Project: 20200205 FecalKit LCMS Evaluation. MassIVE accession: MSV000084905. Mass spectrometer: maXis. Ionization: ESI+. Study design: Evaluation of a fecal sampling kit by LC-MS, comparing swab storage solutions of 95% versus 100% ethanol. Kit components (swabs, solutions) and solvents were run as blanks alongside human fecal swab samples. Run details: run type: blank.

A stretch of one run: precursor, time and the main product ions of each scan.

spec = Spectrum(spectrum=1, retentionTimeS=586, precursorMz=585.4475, ions=[(585.4468,100),(583.5571,20),(123.0149,18),(582.5244,18),(583.3080,14),(302.2741,14),(237.0942,12),(295.1377,11),(583.3449,10),(209.0612,9),(216.1036,7),(527.3298,7),(583.5988,7),(379.0029,7)])

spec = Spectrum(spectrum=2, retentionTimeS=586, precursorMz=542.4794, ions=[(540.5334,100),(178.0975,62),(539.3169,55),(123.0169,54),(197.0634,53),(82.0407,44),(522.5189,43),(107.0569,42),(337.2767,42),(255.1889,39),(405.3419,34),(81.0389,33),(457.3879,32),(487.3744,31)])

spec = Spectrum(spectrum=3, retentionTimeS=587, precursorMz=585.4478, ions=[(585.4479,100),(583.2696,17),(582.5249,15),(216.9047,11),(582.5541,10),(583.5480,9),(342.2780,7),(295.1407,7),(302.2798,7),(197.0584,7),(297.1206,6),(567.4867,6),(191.0467,6),(125.0004,6)])

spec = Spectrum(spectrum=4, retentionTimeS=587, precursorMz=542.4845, ions=[(337.2833,100),(105.0437,86),(540.5479,86),(198.1145,85),(199.1309,73),(209.0654,66),(539.2708,61),(346.3101,59),(147.0971,58),(229.1818,56),(329.1580,56),(252.1535,49),(323.1425,49),(197.0647,48)])

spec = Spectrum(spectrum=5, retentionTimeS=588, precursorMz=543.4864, ions=[(541.3024,100),(337.2767,90),(221.1010,73),(81.0396,72),(540.5317,68),(121.0771,65),(249.0887,62),(158.9416,55),(369.2169,55),(500.5219,51),(119.0590,49),(501.5182,49),(342.1573,48),(343.2089,47)])

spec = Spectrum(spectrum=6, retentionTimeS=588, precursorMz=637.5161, ions=[(637.5184,100),(338.3057,58),(634.6049,21),(635.6099,13),(634.4504,12),(635.4648,12),(123.0132,11),(573.5213,11),(111.0893,10),(268.2852,9),(622.6209,9),(634.5292,8),(279.1491,8),(339.3089,7)])

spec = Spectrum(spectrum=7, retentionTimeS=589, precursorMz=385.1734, ions=[(385.1781,100),(383.1969,27),(255.1104,18),(383.1544,14),(197.0622,13),(169.0277,12),(295.1419,12),(327.1559,12),(91.0239,11),(325.1247,10),(383.2681,10),(124.0207,10),(211.0753,10),(311.1383,10)])

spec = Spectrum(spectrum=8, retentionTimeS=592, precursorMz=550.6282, ions=[(550.6285,100),(547.5605,15),(298.3334,13),(548.5621,13),(294.3029,3),(293.1251,2),(239.1142,2),(520.5414,2),(322.3349,2),(245.1402,1),(251.0694,1),(329.1451,1),(548.4874,1),(367.2046,1)])

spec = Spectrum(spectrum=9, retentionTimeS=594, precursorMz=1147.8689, ions=[(1147.8723,100),(415.2644,14),(236.1138,13),(205.0371,13),(756.5815,13),(470.8107,13),(1109.7537,13),(822.5612,11),(338.1526,10),(749.6122,10),(265.0755,10),(910.7619,10),(755.6412,9),(878.6389,9)])

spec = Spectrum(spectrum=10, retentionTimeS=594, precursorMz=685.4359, ions=[(685.4420,100),(619.5099,24),(683.3391,19),(683.5673,19),(682.5984,18),(670.9722,16),(681.4579,13),(251.0736,11),(352.1082,11),(366.3436,11),(337.1825,10),(218.1132,10),(106.9793,9),(198.0905,9)])

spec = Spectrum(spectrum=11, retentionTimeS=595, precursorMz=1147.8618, ions=[(1147.8564,100),(398.2645,14),(606.9955,14),(416.2849,11),(867.3300,10),(320.9908,9),(756.5502,9),(397.2689,8),(538.7954,8),(362.2426,8),(450.8932,8),(809.0359,8),(935.9581,8),(181.0691,7)])

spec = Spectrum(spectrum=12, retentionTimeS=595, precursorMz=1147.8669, ions=[(1147.8632,100),(755.5565,16),(756.5637,14),(415.2719,13),(1025.1942,11),(349.1757,10),(138.8866,9),(252.1138,8),(395.2015,8),(397.2696,8),(490.9456,8),(475.2200,8),(721.6128,8),(815.4323,8)])
